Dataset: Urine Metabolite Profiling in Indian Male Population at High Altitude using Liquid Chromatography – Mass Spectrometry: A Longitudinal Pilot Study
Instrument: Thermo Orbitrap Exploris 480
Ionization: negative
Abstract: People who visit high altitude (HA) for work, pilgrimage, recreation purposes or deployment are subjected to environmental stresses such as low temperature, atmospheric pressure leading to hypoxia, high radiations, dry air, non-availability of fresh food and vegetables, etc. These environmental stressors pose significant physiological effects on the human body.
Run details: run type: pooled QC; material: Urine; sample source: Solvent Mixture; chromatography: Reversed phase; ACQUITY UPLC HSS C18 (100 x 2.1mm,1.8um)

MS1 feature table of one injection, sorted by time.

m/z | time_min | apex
426.1835 | 6.77 | 2.9e6
731.3104 | 6.77 | 2.5e6
208.9486 | 6.77 | 2.4e6
125.0969 | 6.79 | 1.6e7
364.1023 | 6.79 | 1.4e7
475.2168 | 6.79 | 1.3e7
251.1392 | 6.79 | 1.1e7
270.1472 | 6.79 | 1.0e7
268.1183 | 6.79 | 9.2e6
137.0240 | 6.79 | 8.6e6
653.3269 | 6.79 | 8.5e6
226.3900 | 6.79 | 7.8e6
629.2900 | 6.79 | 7.0e6
531.2793 | 6.79 | 6.1e6
489.2322 | 6.79 | 6.0e6
631.3429 | 6.79 | 6.0e6
643.3059 | 6.79 | 5.3e6
341.1227 | 6.79 | 5.3e6
226.0171 | 6.79 | 5.3e6
643.3428 | 6.79 | 5.1e6
145.0614 | 6.79 | 4.7e6
305.1260 | 6.79 | 4.6e6
645.3217 | 6.79 | 4.2e6
253.0344 | 6.79 | 3.6e6
435.2219 | 6.79 | 3.5e6
411.1280 | 6.79 | 3.3e6
700.3712 | 6.79 | 2.7e6
821.3793 | 6.79 | 2.3e6
487.1802 | 6.79 | 2.1e6
308.0335 | 6.80 | 1.2e7
697.3534 | 6.80 | 1.1e7
457.1705 | 6.80 | 7.7e6
306.1370 | 6.80 | 7.2e6
701.3477 | 6.80 | 6.4e6
713.3483 | 6.80 | 6.3e6
545.2582 | 6.80 | 4.2e6
316.1212 | 6.80 | 3.9e6
222.9732 | 6.80 | 3.3e6
393.2379 | 6.80 | 3.1e6
471.1855 | 6.80 | 3.0e6
